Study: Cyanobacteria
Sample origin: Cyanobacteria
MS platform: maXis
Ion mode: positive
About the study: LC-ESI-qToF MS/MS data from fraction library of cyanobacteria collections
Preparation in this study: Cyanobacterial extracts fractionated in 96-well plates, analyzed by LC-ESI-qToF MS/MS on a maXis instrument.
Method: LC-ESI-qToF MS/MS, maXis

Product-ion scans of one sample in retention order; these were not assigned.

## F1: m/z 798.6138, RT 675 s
147.1160 / 13
158.9679 / 30
204.0905 / 12
226.9491 / 100
250.8858 / 13
252.8737 / 21
320.8578 / 16
321.8555 / 23
362.9219 / 13
402.3730 / 18
430.9062 / 26
462.2164 / 15
498.8969 / 23
530.8380 / 17
556.3150 / 13
612.4050 / 20
686.4607 / 44
687.4662 / 21

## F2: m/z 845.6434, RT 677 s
200.9527 / 40
226.9512 / 95
233.0826 / 94
251.1277 / 27
279.0889 / 100
296.9841 / 27
297.0958 / 45
298.1028 / 33
578.2669 / 27
586.3496 / 28
631.2344 / 26
673.4650 / 45
733.5157 / 34
734.4971 / 27
786.5988 / 42
841.8600 / 32
843.5887 / 39
844.0934 / 46

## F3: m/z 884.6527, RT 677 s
179.1041 / 26
226.9526 / 100
270.9786 / 25
302.1742 / 34
328.1546 / 44
374.1578 / 44
375.1659 / 42
392.1658 / 31
402.3693 / 59
403.3763 / 38
712.4817 / 27
713.4598 / 25
772.6079 / 32
824.6003 / 64
881.5753 / 28
881.6140 / 29
882.4005 / 28
882.5541 / 27

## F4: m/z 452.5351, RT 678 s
141.1382 / 92
188.9819 / 81
225.0657 / 85
225.2299 / 81
226.9482 / 73
251.1662 / 98
257.2969 / 85
284.2946 / 77
317.9325 / 89
321.9087 / 79
385.1859 / 85
393.7231 / 85
404.7939 / 100
405.8758 / 98
407.3486 / 77
413.2539 / 85
436.4876 / 83
450.2957 / 90

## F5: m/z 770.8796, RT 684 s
158.9633 / 22
226.9498 / 69
233.1201 / 7
362.9253 / 29
369.8756 / 8
379.9059 / 9
430.9143 / 21
498.8948 / 13
499.9085 / 9
555.4129 / 8
566.8826 / 18
591.3846 / 20
634.8728 / 17
699.9395 / 7
702.8585 / 7
703.5092 / 100
704.5139 / 37
705.5129 / 13

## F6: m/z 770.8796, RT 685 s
226.9512 / 88
298.9179 / 9
361.2314 / 13
362.9293 / 25
363.9372 / 9
430.9145 / 28
431.9176 / 13
432.9128 / 12
498.8979 / 32
566.8917 / 22
591.3860 / 13
592.3878 / 13
634.8798 / 12
702.8502 / 11
703.5116 / 100
704.5150 / 57
705.5150 / 10
706.5152 / 14

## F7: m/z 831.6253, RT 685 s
158.9632 / 39
200.9468 / 33
226.9507 / 100
352.8979 / 27
430.9114 / 59
607.3281 / 31
608.3438 / 35
622.8015 / 28
624.8445 / 32
666.9158 / 26
691.4897 / 26
700.9421 / 26
719.4671 / 48
720.4834 / 31
740.3134 / 31
829.4724 / 28
829.5239 / 31
829.6012 / 36

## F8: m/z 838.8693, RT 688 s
150.8344 / 11
158.9633 / 13
226.9492 / 100
254.1581 / 9
294.9421 / 12
362.9212 / 25
368.7696 / 9
429.3928 / 8
430.9109 / 19
566.8812 / 40
634.8729 / 17
649.4868 / 9
673.4579 / 13
699.1802 / 10
702.8629 / 27
703.5131 / 24
704.5029 / 12
770.8367 / 15

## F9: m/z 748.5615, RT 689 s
158.9634 / 44
226.9507 / 21
228.0844 / 32
358.2289 / 21
424.3332 / 36
442.2786 / 26
498.9012 / 28
576.3877 / 24
636.4147 / 28
688.5127 / 32
693.3541 / 23
709.3856 / 100
710.3796 / 79
711.3661 / 72
712.3926 / 46
745.5547 / 34
746.5583 / 40
746.8495 / 49

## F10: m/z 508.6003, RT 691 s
189.0185 / 42
226.2566 / 44
254.2872 / 44
256.2664 / 47
256.2996 / 100
257.2696 / 48
258.2601 / 55
276.2201 / 40
312.1727 / 47
334.8172 / 51
336.8122 / 52
353.1422 / 53
403.1321 / 42
406.1828 / 44
451.5110 / 42
453.8018 / 46
466.4999 / 50
471.7873 / 57

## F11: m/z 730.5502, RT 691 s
207.0974 / 32
217.0882 / 22
226.9507 / 82
233.0822 / 22
235.0961 / 20
251.0897 / 30
279.0895 / 94
280.0944 / 24
297.0956 / 24
430.9173 / 23
449.2215 / 23
561.3419 / 80
562.3438 / 24
621.3628 / 49
622.3735 / 26
673.4700 / 100
674.4737 / 59
728.5319 / 27

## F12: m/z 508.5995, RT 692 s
51.0161 / 59
145.1001 / 46
226.9545 / 79
238.2535 / 52
257.2665 / 61
261.1422 / 53
266.1413 / 53
306.8946 / 59
318.7886 / 49
322.2733 / 67
371.1845 / 51
413.2710 / 59
467.5497 / 75
469.3200 / 47
469.8075 / 80
505.5225 / 52
505.5367 / 73
506.5606 / 100
